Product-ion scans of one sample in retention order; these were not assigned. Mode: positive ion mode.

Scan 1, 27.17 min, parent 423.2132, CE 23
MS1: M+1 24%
#Ion m/z;rel_int
84.9022;3
89.0598;3
100.9954;3
138.0202;3
154.9321;3
342.0083;3
383.9630;3
423.2141;100

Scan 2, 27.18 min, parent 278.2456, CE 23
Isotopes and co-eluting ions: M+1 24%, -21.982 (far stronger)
#Ion m/z;rel_int
84.0144;15
84.0829;15
126.0953;15
136.0856;14
149.0231;16
182.9632;14
278.2450;100

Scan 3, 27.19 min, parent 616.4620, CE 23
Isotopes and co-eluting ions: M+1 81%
#Ion m/z;rel_int
129.1158;50
133.0858;100
395.4851;45
541.7979;48

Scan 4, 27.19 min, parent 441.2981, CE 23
#Ion m/z;rel_int
204.1894;10
248.8357;8
274.2435;11
317.8956;9
441.2967;100

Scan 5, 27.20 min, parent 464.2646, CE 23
#Ion m/z;rel_int
50.5720;45
56.1344;45
70.1470;65
76.9425;51
88.3163;58
116.4260;50
202.0657;100

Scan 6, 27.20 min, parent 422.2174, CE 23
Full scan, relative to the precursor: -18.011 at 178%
#Ion m/z;rel_int
52.1368;90
57.5677;81
65.3430;81
68.2810;85
68.5770;85
98.5937;83
122.2143;86
228.3718;89
269.6269;98
291.7774;100
377.8746;94

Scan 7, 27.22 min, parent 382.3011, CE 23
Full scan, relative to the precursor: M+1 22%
#Ion m/z;rel_int
56.0310;6
140.9550;5
227.0785;5
382.3010;100

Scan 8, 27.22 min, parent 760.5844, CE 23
#Ion m/z;rel_int
167.0554;10
184.0732;100
221.0850;8
227.2599;8
281.0509;30
282.0513;15
283.0494;13
299.0619;53
300.0630;24
301.0594;30
355.0708;19
356.0707;9
357.0686;20
359.0302;16
360.0305;10
361.0265;15
415.0371;15
416.0360;12
417.0348;26
429.0900;20
430.0911;14
431.0860;42
503.1080;9
504.1081;13
505.1068;34
506.1041;10
721.6293;8
760.5840;22

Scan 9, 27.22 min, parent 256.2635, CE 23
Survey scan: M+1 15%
#Ion m/z;rel_int
256.2632;100

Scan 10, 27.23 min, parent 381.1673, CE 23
#Ion m/z;rel_int
78.0946;2
122.8550;2
161.9507;2
215.0037;2
236.2428;2
381.1672;100

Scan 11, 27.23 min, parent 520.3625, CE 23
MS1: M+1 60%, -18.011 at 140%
#Ion m/z;rel_int
68.2394;92
86.9506;97
94.0574;89
98.1438;94
127.3007;92
155.2138;100
202.6391;90
310.6586;86

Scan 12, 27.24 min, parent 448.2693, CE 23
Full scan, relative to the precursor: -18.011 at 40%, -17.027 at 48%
#Ion m/z;rel_int
51.8805;82
59.3476;89
64.3158;88
70.4126;86
71.2488;87
80.4320;79
82.4500;99
91.4975;90
108.1057;80
154.2332;100
233.0546;98
325.4356;90

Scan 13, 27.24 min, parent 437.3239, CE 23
#Ion m/z;rel_int
57.8979;7
89.1164;6
98.8720;6
102.9323;5
301.2104;8
437.3233;100

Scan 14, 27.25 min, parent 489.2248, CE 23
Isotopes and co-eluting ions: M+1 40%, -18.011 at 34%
#Ion m/z;rel_int
377.1884;3
400.9842;3
433.2505;7
489.2253;100

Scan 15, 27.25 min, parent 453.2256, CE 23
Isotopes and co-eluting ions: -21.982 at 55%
#Ion m/z;rel_int
199.7942;8
251.9855;7
370.1848;7
453.2245;100

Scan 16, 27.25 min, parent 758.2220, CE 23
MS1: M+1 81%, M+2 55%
#Ion m/z;rel_int
90.0893;4
149.0450;6
167.0556;8
184.0737;15
195.0364;4
221.0847;13
225.0436;11
239.0950;19
281.0509;28
295.1036;7
299.0619;100
341.0189;6
348.2476;3
355.0703;37
359.0282;30
415.0366;40
429.0884;44
454.1354;4
503.1077;57
653.1344;4
749.8918;4
758.2198;8

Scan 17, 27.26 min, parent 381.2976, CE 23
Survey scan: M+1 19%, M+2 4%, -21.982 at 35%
#Ion m/z;rel_int
57.9768;1
140.0902;1
251.1099;1
280.2565;1
315.0833;1
358.2828;1
381.2977;100

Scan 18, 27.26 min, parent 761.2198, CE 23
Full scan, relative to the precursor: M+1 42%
#Ion m/z;rel_int
101.9759;6
184.0732;100
202.0659;12
299.0620;14
301.0587;13
355.0696;7
356.0708;7
418.0353;7
431.0851;9
505.1083;9
506.1069;11
579.9153;6

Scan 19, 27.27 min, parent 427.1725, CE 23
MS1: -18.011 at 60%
#Ion m/z;rel_int
178.1248;5
203.2345;4
279.1150;5
282.0240;5
371.2207;11
377.1745;4
427.1729;100

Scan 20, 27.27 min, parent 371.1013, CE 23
#Ion m/z;rel_int
67.0457;24
73.0469;36
297.1874;28
355.0693;100

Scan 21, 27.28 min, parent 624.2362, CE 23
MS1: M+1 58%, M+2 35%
#Ion m/z;rel_int
72.9744;61
87.9924;68
178.7990;80
196.0344;70
202.0656;100
239.0943;78
386.6549;72
493.4934;68

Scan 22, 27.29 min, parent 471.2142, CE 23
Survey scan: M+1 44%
#Ion m/z;rel_int
54.0304;6
62.0318;5
212.8187;6
237.1337;11
243.0676;6
304.2781;6
312.7697;5
405.3198;7
471.2139;100

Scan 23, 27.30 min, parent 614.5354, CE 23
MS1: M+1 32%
#Ion m/z;rel_int
81.8729;51
133.0859;66
202.0890;100
357.0684;99
415.2537;54
425.3619;67
488.3127;77
490.3119;63

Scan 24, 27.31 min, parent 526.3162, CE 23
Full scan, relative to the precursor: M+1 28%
#Ion m/z;rel_int
123.1073;81
230.8684;82
327.2012;100
345.1511;79
368.9407;86
476.7673;90
488.5541;80

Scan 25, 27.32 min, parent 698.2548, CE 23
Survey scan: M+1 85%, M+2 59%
#Ion m/z;rel_int
74.0359;21
122.8512;20
156.9328;23
221.0847;32
225.0427;25
239.0952;70
242.7474;19
295.1029;100
299.0597;27
359.8256;25
369.1222;77
379.0458;21
640.8859;26

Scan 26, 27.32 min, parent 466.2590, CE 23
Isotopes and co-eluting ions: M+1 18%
#Ion m/z;rel_int
107.8914;51
202.0658;100
312.7470;55
403.8736;49
406.8791;46
410.1090;59

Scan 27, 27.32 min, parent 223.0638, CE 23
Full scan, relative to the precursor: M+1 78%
#Ion m/z;rel_int
55.9616;13
62.0149;15
64.0279;13
75.9079;13
223.0635;100

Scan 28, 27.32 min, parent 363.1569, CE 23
#Ion m/z;rel_int
88.9782;6
91.0830;6
94.9958;6
177.0829;6
233.0547;14
363.1566;100

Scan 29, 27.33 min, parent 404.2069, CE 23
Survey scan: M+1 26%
#Ion m/z;rel_int
54.1004;74
68.1150;80
70.2798;94
72.1451;71
72.5085;70
79.0972;83
79.8413;80
87.7402;68
88.4186;100
101.3329;71
355.2168;81
372.7421;78

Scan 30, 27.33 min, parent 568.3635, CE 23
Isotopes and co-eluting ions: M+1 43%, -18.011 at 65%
#Ion m/z;rel_int
134.9011;65
189.8970;52
196.0006;53
200.9663;52
202.0657;100
363.6575;56
448.0817;68
454.8620;60

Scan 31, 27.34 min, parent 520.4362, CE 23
#Ion m/z;rel_int
62.0858;45
102.8988;50
164.1977;42
202.0656;100
421.6917;58
424.0634;44

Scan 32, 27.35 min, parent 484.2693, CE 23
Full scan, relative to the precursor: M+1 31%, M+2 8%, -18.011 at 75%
#Ion m/z;rel_int
133.0858;12
209.1175;18
211.0706;11
309.1166;12
316.8523;12
327.2007;13
381.6958;11
399.1800;11
467.3570;26
484.2747;100

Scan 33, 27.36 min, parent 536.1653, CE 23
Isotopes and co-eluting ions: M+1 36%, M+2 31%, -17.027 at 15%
#Ion m/z;rel_int
75.9975;18
230.8916;18
281.0488;18
299.0620;100
503.1066;45

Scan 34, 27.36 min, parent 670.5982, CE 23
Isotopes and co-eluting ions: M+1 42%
#Ion m/z;rel_int
80.3171;100
109.8415;91
127.5307;99
265.4431;97
295.2076;91
484.2336;100

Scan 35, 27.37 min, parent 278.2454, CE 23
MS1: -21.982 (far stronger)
#Ion m/z;rel_int
71.0855;29
149.0233;100
167.0338;36
196.7881;19
278.2459;86

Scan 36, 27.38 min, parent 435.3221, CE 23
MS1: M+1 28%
#Ion m/z;rel_int
50.5339;92
50.8914;80
69.7841;93
104.9678;97
132.7995;91
205.3101;100
248.4311;87
358.6165;93
403.5047;84

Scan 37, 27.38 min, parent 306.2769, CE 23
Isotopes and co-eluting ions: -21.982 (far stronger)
#Ion m/z;rel_int
70.0285;13
97.9032;18
145.0549;15
187.2370;14
306.2762;100

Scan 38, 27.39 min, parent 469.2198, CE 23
#Ion m/z;rel_int
223.2490;7
469.2200;100

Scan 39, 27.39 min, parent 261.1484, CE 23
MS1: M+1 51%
#Ion m/z;rel_int
135.0519;100
210.1750;95

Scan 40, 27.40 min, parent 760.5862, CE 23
#Ion m/z;rel_int
149.0450;8
184.0733;100
239.0959;19
241.0910;8
281.0512;22
282.0518;8
283.0486;11
299.0616;54
300.0627;20
301.0598;26
355.0706;25
356.0716;10
357.0686;21
359.0285;21
360.0288;7
361.0272;11
415.0372;17
417.0349;20
429.0884;23
430.0886;16
431.0856;29
432.0897;8
503.1074;10
504.1075;20
505.1060;42
620.2841;7
627.5224;7
760.5842;27

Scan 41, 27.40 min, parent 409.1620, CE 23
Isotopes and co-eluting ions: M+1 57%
#Ion m/z;rel_int
56.9612;7
172.2050;8
238.7446;7
374.4342;8
409.1617;100

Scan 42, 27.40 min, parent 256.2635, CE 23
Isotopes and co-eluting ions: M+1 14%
#Ion m/z;rel_int
256.2632;100

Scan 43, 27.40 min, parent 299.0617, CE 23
#Ion m/z;rel_int
94.0280;31
95.9598;38
161.9882;38
225.1277;100
242.2940;32
263.8118;39
299.0617;77

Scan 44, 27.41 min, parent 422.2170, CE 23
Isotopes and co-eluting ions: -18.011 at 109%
#Ion m/z;rel_int
75.9975;43
84.8716;51
93.0713;51
196.9811;48
202.0890;100

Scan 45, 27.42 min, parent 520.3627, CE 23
#Ion m/z;rel_int
63.0627;83
69.0165;75
157.8536;70
183.1166;80
341.9001;100
396.6911;72
467.7514;70

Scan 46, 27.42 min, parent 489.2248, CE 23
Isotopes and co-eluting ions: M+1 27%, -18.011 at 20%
#Ion m/z;rel_int
91.9745;2
279.8353;2
368.7127;2
377.1870;5
433.2495;7
489.2252;100

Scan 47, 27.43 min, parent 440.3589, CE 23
#Ion m/z;rel_int
62.9332;80
95.1099;84
145.0165;83
161.1114;91
180.9917;100
290.8485;93
423.3354;88

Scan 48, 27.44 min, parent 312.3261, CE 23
#Ion m/z;rel_int
52.3349;5
56.1359;5
58.4050;5
64.6666;5
68.9467;4
116.1699;4
221.4730;5
312.3260;100

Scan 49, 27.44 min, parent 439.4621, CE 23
#Ion m/z;rel_int
67.0669;77
116.9039;81
143.1598;83
200.8603;85
234.8168;100
267.3097;85
273.1433;90
396.2487;86

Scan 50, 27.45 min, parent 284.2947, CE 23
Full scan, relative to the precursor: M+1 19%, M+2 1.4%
#Ion m/z;rel_int
284.2946;100

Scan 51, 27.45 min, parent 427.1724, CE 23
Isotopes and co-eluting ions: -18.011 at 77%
#Ion m/z;rel_int
86.9365;5
157.8001;5
162.1402;4
219.0677;4
427.1726;100

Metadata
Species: Homo sapiens
MS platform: Thermo Orbitrap Exploris 240
Study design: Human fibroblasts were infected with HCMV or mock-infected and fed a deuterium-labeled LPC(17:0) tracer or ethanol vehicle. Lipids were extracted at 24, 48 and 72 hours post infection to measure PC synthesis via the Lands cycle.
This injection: strain: HFF-hTERT fibroblasts; time: 72 hours post infection; treatment: HCMV infection (TB40/E-GFP); material: cultured fibroblast cells
Title: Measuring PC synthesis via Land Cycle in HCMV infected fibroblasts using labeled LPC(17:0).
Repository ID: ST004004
